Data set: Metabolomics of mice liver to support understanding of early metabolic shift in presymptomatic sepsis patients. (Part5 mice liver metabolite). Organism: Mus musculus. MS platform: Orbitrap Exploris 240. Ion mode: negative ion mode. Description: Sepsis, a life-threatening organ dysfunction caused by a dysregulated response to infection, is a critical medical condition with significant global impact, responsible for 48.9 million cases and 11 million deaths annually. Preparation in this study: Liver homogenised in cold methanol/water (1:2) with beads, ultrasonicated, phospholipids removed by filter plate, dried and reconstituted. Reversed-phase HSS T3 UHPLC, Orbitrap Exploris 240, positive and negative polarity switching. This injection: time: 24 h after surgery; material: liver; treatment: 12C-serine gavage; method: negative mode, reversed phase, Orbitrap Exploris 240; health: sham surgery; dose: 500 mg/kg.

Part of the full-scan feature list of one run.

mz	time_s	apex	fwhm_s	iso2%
297.827	339	3.8e4	34	-
170.833	340	1.5e5	35	-
317.126	340	7.0e4	2	-
424.057	340	6.0e4	3	-
415.231	340	4.2e4	3	-
174.829	340	3.9e4	35	-
388.172	341	2.2e5	3	-
343.981	341	4.0e4	3	-
187.109	341	1.3e5	3	-
316.036	341	9.4e4	3	-
306.008	341	7.4e4	3	-
341.984	341	6.0e4	3	-
380.230	341	5.1e4	3	-
168.836	342	1.0e5	35	-
265.851	342	6.7e4	12	-
210.950	342	5.0e4	45	-
219.845	343	2.6e5	33	-
255.822	343	8.8e4	12	-
187.873	343	7.4e4	12	-
233.861	343	5.0e4	11	-
283.856	343	4.6e4	12	-
921.967	343	4.3e4	3	-
211.918	344	2.5e5	12	-
221.842	344	1.7e5	33	-
163.847	344	1.5e5	12	-
161.850	344	1.3e5	12	-
238.875	344	1.1e5	12	-
197.808	344	1.1e5	13	-
209.834	344	1.1e5	12	-
219.863	344	1.0e5	12	-
195.811	344	9.7e4	12	-
201.889	344	9.5e4	12	-
248.903	344	8.3e4	12	-
231.135	344	8.1e4	3	-
257.819	344	8.0e4	25	-
223.902	344	7.3e4	12	-
133.907	344	7.3e4	15	-
346.162	344	7.2e4	3	-
228.846	344	7.2e4	11	-
213.873	344	7.1e4	7	-
303.913	344	6.3e4	12	-
199.899	344	6.3e4	14	-
203.886	344	5.7e4	10	-
275.880	344	5.5e4	12	-
123.878	344	5.4e4	12	-
252.916	344	5.3e4	12	-
230.843	344	5.3e4	11	-
279.906	344	5.2e4	11	-
189.870	344	5.2e4	11	-
165.844	344	5.0e4	10	-
242.887	344	4.9e4	8	-
224.895	344	4.7e4	12	-
169.925	344	4.5e4	70	-
267.848	344	4.2e4	32	-
656.715	344	4.2e4	12	-
240.872	344	3.8e4	11	-
231.871	344	9.8e4	54	-
389.053	344	5.4e4	3	-
344.055	344	4.4e4	3	-
379.024	344	3.7e4	3	-
352.064	345	6.4e4	3	-
308.864	345	6.3e4	67	-
185.884	345	5.0e4	12	-
158.847	345	4.3e4	34	-
360.178	345	4.2e4	3	-
727.343	346	1.4e5	3	-
157.899	346	3.7e4	12	-
279.135	346	2.0e5	3	-
273.109	346	6.9e4	3	-
358.198	347	1.5e5	3	-
421.209	347	1.2e5	3	-
301.026	347	5.0e4	3	-
290.115	347	4.3e4	3	-
345.973	348	2.5e5	3	-
317.020	348	2.4e5	3	-
259.130	348	1.9e5	3	-
272.023	348	1.9e5	3	-
318.029	348	1.5e5	3	-
309.997	348	1.5e5	2	-
526.102	348	1.4e5	3	-
288.067	348	1.2e5	3	-
281.099	348	1.2e5	3	-
417.953	348	1.1e5	3	-
378.945	348	1.0e5	3	-
380.942	348	9.8e4	3	-
286.091	348	9.3e4	3	-
304.996	348	8.3e4	3	-
329.998	348	8.0e4	3	-
244.100	348	6.7e4	3	-
402.979	348	6.4e4	3	-
386.016	348	6.3e4	3	-
370.994	348	6.3e4	3	-
365.974	348	6.1e4	3	-
353.967	348	6.0e4	2	-
210.885	348	5.6e4	28	-
335.019	348	5.4e4	3	-
351.970	348	5.0e4	3	-
346.962	348	4.8e4	4	-
367.002	348	4.5e4	3	-
421.993	348	3.9e4	2	-
380.031	348	9.4e4	3	-
370.002	348	7.2e4	3	-
385.008	348	6.2e4	4	-
359.974	348	6.1e4	3	-
589.285	348	4.4e4	3	-
247.112	349	1.6e5	3	-
382.101	349	9.0e4	3	-
380.183	349	7.5e4	3	-
374.981	350	6.6e4	3	-
286.177	350	6.3e4	5	-
134.875	350	4.3e4	37	-
456.294	350	6.0e4	3	-
332.031	350	5.3e4	3	-
245.114	351	2.0e5	3	-
227.104	351	8.5e4	3	-
130.087	351	4.9e4	3	-
325.989	352	2.9e5	3	-
371.230	352	2.5e5	3	-
327.986	352	1.9e5	3	-
338.015	352	1.1e5	3	-
301.049	352	9.0e4	3	-
291.021	352	6.9e4	3	-
300.042	352	6.8e4	3	-
429.199	352	6.7e4	3	-
269.112	352	5.0e4	3	-
285.909	352	5.0e4	40	-
174.865	352	4.5e4	51	-
320.023	353	2.6e5	3	-
330.052	353	2.2e5	3	-
356.000	353	1.5e5	3	-
288.157	353	1.2e5	3	-
345.128	353	9.2e4	3	-
357.997	353	8.9e4	2	-
331.060	353	6.8e4	3	-
322.020	353	6.6e4	2	-
333.060	353	4.8e4	2	-
304.130	354	9.7e4	3	-
587.245	354	8.0e4	3	-
326.830	354	1.8e5	86	-
279.084	354	1.3e5	3	-
459.171	354	6.3e4	3	-
224.895	354	4.9e4	21	-
318.798	354	4.4e4	17	-
136.872	354	3.7e4	51	-
209.834	355	8.7e4	13	-
238.875	355	7.5e4	19	-
345.178	355	5.6e4	3	-
318.110	355	4.1e4	3	-
242.852	355	4.0e4	33	-
167.928	356	1.2e5	69	-
219.863	356	8.0e4	12	-
148.879	356	7.2e4	20	-
228.846	356	5.8e4	8	-
203.886	356	4.6e4	19	-
374.172	356	2.6e5	3	-
343.130	356	6.0e4	3	-
358.198	356	5.2e4	3	-
187.842	356	3.9e4	54	-
364.049	357	1.9e5	3	-
374.078	357	1.8e5	3	-
311.107	357	1.6e5	3	-
354.020	357	1.3e5	3	-
356.017	357	8.4e4	3	-
286.177	357	5.1e4	3	-
366.046	357	4.5e4	3	-
210.867	357	4.3e4	21	-
538.165	358	1.6e5	3	-
699.424	358	1.3e5	2	-
241.119	359	1.0e5	3	-
313.049	359	8.4e4	3	-
281.112	359	7.4e4	3	-
358.047	359	7.3e4	3	-
722.426	359	7.0e4	3	-
373.123	359	4.6e4	3	-
348.018	359	4.5e4	3	-
788.865	359	4.3e4	2	-
350.172	360	7.2e4	3	-
330.203	360	4.1e4	3	-
407.157	360	2.4e5	3	-
267.081	360	7.7e4	3	-
458.226	360	7.0e4	3	-
391.946	360	4.0e4	3	-
130.087	361	1.0e5	3	-
267.096	361	8.8e4	3	-
344.031	361	7.8e4	3	-
488.266	361	7.2e4	3	-
299.034	361	5.0e4	3	-
947.507	361	4.2e4	3	-
359.107	361	3.9e4	3	-
300.193	362	2.9e5	3	-
843.495	362	1.9e5	3	-
414.186	362	1.0e5	4	-
332.125	362	9.3e4	3	-
227.140	362	1.5e5	13	-
361.155	362	4.1e4	3	-
321.985	363	1.5e5	3	-
536.200	363	1.1e5	3	-
332.014	363	1.0e5	3	-
734.385	363	8.3e4	2	-
357.961	363	8.1e4	3	-
199.109	363	7.1e4	3	-
347.089	363	5.2e4	3	-
323.982	363	4.9e4	3	-
318.167	363	4.4e4	3	-
350.020	364	1.0e5	3	-
438.073	364	4.1e4	3	-
428.044	364	3.7e4	3	-
339.992	364	7.0e4	3	-
250.884	364	4.5e4	64	-
128.878	365	2.3e5	80	-
865.983	365	1.2e5	2	-
715.419	365	1.1e5	3	-
334.144	365	8.8e4	3	-
171.012	365	7.1e4	7	-
320.129	365	6.5e4	2	-
378.039	365	5.1e4	2	-
889.488	365	4.8e4	2	-
183.848	366	2.6e5	56	-
193.877	366	1.5e5	54	-
197.890	366	1.2e5	66	-
261.007	366	8.9e4	3	-
302.172	366	8.6e4	3	-
318.149	366	6.5e4	3	-
671.369	366	6.4e4	3	-
298.835	366	4.2e4	67	-
405.251	366	4.1e4	2	-
130.875	366	4.1e4	87	-
292.130	366	2.2e5	3	-
708.383	366	1.6e5	3	-
151.884	366	5.2e4	56	-
330.203	366	3.7e4	4	-
599.316	367	1.1e5	3	-
357.251	367	9.5e4	3	-
895.994	367	4.4e4	2	-
406.050	368	2.6e5	3	-
221.093	368	2.4e5	3	-
396.022	368	1.8e5	3	-
315.117	368	1.1e5	5	-
385.993	368	7.1e4	3	-
320.162	368	6.2e4	3	-
346.162	368	4.6e4	2	-
636.342	368	1.8e5	3	-
274.120	368	7.9e4	3	-
375.121	368	5.1e4	3	-
408.178	368	4.3e4	3	-
237.101	368	4.2e4	4	-
203.082	369	2.7e5	3	-
348.005	369	2.1e5	3	-
349.013	369	1.7e5	3	-
300.193	369	1.2e5	3	-
260.104	369	1.2e5	3	-
271.070	369	6.1e4	2	-
201.124	369	5.0e4	5	-
350.172	369	3.8e4	4	-
364.049	370	2.5e5	3	34
385.257	370	1.7e5	3	-
354.020	370	1.0e5	3	-
355.028	370	8.1e4	2	-
319.052	370	7.7e4	3	-
329.081	370	6.4e4	3	-
356.017	370	6.4e4	3	-
297.143	370	6.2e4	3	-
357.025	370	5.0e4	3	-
438.073	370	5.0e4	3	-
417.000	370	3.9e4	3	-
475.011	370	3.8e4	4	-
552.782	370	9.2e4	3	-
366.215	370	8.8e4	3	-
288.157	370	6.0e4	6	-
287.023	370	5.7e4	3	-
145.051	370	5.0e4	5	-
402.149	370	5.0e4	3	-
315.927	371	1.4e5	3	-
142.051	371	1.1e5	3	-
279.951	371	1.0e5	3	-
334.977	371	7.9e4	3	-
148.044	371	7.2e4	3	-
243.033	371	3.9e4	3	-
859.399	371	3.8e4	3	-
370.002	372	2.3e5	3	-
364.036	372	1.5e5	3	-
359.974	372	1.4e5	3	47
354.007	372	1.3e5	3	-
379.112	372	9.2e4	2	-
335.034	372	7.5e4	3	-
371.999	372	6.9e4	3	-
303.096	372	5.8e4	3	-
389.984	372	5.7e4	3	-
761.432	372	5.3e4	3	-
117.056	372	3.8e4	5	-
272.162	372	5.1e4	3	-
316.151	372	3.9e4	6	-
454.267	373	1.5e5	3	-
740.411	373	9.6e4	3	-
388.173	373	6.9e4	2	-
470.226	373	3.9e4	3	-
172.868	374	2.1e5	70	-
185.845	374	1.8e5	56	-
322.141	374	1.8e5	3	-
436.134	374	1.2e5	3	-
757.437	374	9.7e4	3	-
358.117	374	7.9e4	3	-
650.856	374	7.2e4	3	-
400.134	374	6.9e4	3	-
385.992	374	5.7e4	3	-
373.209	374	5.4e4	3	-
406.050	375	1.4e5	3	-
396.021	375	1.0e5	3	-
444.196	375	9.3e4	3	-
330.167	375	7.7e4	5	-
791.958	375	7.4e4	3	-
341.183	375	5.9e4	3	-
347.033	375	5.4e4	3	-
195.874	375	5.3e4	54	-
309.109	376	7.6e4	3	-
366.180	376	7.5e4	3	-
549.268	376	7.4e4	3	-
713.350	376	7.2e4	3	-
407.157	376	7.0e4	2	-
480.189	376	5.1e4	3	-
605.258	376	5.0e4	3	-
155.897	376	4.1e4	64	-
275.104	376	3.7e4	3	-
354.089	377	2.6e5	3	-
381.109	377	1.9e5	3	-
356.086	377	8.4e4	3	-
213.915	377	8.1e4	49	-
760.392	377	6.1e4	3	-
197.808	377	4.2e4	8	-
289.934	377	4.0e4	15	-
261.088	377	2.7e5	3	-
245.013	377	1.2e5	3	-
286.087	377	8.4e4	3	-
318.113	377	6.2e4	3	-
599.228	377	5.7e4	2	-
360.177	377	4.6e4	4	-
164.072	377	4.0e4	3	-
311.943	378	2.1e5	3	-
416.165	378	1.9e5	3	-
301.914	378	1.3e5	3	-
273.146	378	1.2e5	3	-
302.172	378	1.2e5	3	-
338.149	378	8.0e4	3	-
303.912	378	5.1e4	12	-
291.885	378	4.9e4	3	-
300.193	379	1.3e5	3	-
414.186	379	5.2e4	3	-
369.178	379	4.7e4	3	-
329.081	379	2.7e5	3	-
297.143	379	2.1e5	3	-
328.073	379	1.9e5	3	-
319.052	379	1.9e5	3	-
355.028	379	1.9e5	3	-
343.148	379	1.6e5	3	-
331.081	379	1.4e5	3	-
357.025	379	1.2e5	3	-
442.066	379	1.1e5	3	-
372.083	379	1.1e5	3	-
397.068	379	1.0e5	3	-
345.125	379	9.9e4	2	-
387.055	379	9.4e4	3	-
498.341	379	9.3e4	3	-
318.044	379	7.9e4	3	-
377.027	379	7.4e4	3	-
362.054	379	6.3e4	3	-
378.035	379	6.2e4	3	-
336.170	379	5.7e4	3	-
333.076	379	5.6e4	2	-
346.198	379	5.1e4	3	-
764.925	379	5.0e4	3	-
158.082	379	4.9e4	3	-
382.047	379	4.4e4	2	-
450.095	379	3.7e4	3	-
356.018	380	2.7e5	3	-
293.151	380	2.5e5	3	-
390.167	380	1.4e5	3	-
407.193	380	1.3e5	3	-
475.011	380	9.9e4	3	-
267.081	380	1.2e5	3	-
748.870	380	9.4e4	3	-
163.929	380	9.4e4	106	-
356.144	380	4.6e4	3	-
676.324	381	2.2e5	2	-
290.115	381	2.2e5	3	-
687.311	381	4.5e4	3	-
462.182	382	1.6e5	3	-
165.019	382	1.5e5	5	-
910.464	382	7.8e4	3	-
869.453	382	7.4e4	3	-
724.880	382	4.6e4	3	-
505.192	382	4.2e4	3	-
582.326	382	1.6e5	3	-
317.126	382	1.0e5	2	-
121.029	382	8.2e4	5	-
259.130	382	5.6e4	3	-
471.189	382	4.8e4	3	-
805.400	382	4.4e4	3	-
327.135	383	1.8e5	3	-
630.289	383	1.4e5	3	-
248.887	383	1.3e5	67	-
